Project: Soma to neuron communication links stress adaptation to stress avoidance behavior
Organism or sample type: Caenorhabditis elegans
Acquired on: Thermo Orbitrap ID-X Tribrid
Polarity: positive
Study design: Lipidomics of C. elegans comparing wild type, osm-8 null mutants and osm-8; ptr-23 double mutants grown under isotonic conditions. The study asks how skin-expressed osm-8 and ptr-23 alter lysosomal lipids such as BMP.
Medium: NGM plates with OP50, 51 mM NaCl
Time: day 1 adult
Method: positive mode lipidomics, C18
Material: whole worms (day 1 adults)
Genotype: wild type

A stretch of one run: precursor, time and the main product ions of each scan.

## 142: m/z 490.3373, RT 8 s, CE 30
73.9048: 39
74.8792: 41
88.1121: 100
97.0647: 53
99.0435: 43
185.9509: 42
288.9097: 41
299.0496: 33
332.1256: 40

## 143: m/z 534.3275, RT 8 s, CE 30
58.9409: 61
88.1124: 100
88.2557: 61
141.3232: 67
307.2022: 68

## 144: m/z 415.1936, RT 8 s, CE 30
59.0603: 100
63.5615: 52
96.3249: 58
99.3188: 53
119.0852: 99
157.8867: 54
214.5486: 59

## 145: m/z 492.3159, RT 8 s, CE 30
59.0604: 49
82.9409: 45
88.1122: 100
332.8353: 42
334.3778: 44
363.1723: 50

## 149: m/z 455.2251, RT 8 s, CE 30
121.0621: 76
209.0798: 100
406.7966: 74
455.2256: 88

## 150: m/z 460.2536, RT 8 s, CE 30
71.0787: 43
88.1121: 100
305.2636: 40
427.0629: 38

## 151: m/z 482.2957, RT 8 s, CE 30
89.0593: 96
95.9983: 85
97.8756: 84
121.9938: 90
173.1369: 92
388.8383: 100
454.2993: 91

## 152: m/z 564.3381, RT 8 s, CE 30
78.5460: 60
83.7657: 51
88.1119: 100
130.2284: 52
193.8273: 56
221.1553: 64

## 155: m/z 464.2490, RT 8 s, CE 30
53.4684: 62
57.8721: 59
97.0649: 100

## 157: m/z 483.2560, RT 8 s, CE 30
59.3965: 86
89.0596: 100
97.2396: 78
157.2607: 96

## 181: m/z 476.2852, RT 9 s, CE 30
88.1121: 100
99.0438: 60
107.1009: 48
231.1320: 54

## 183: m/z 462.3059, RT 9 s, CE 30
59.0604: 58
88.1122: 100
97.0646: 66
102.1274: 81
124.8546: 42
241.2849: 52
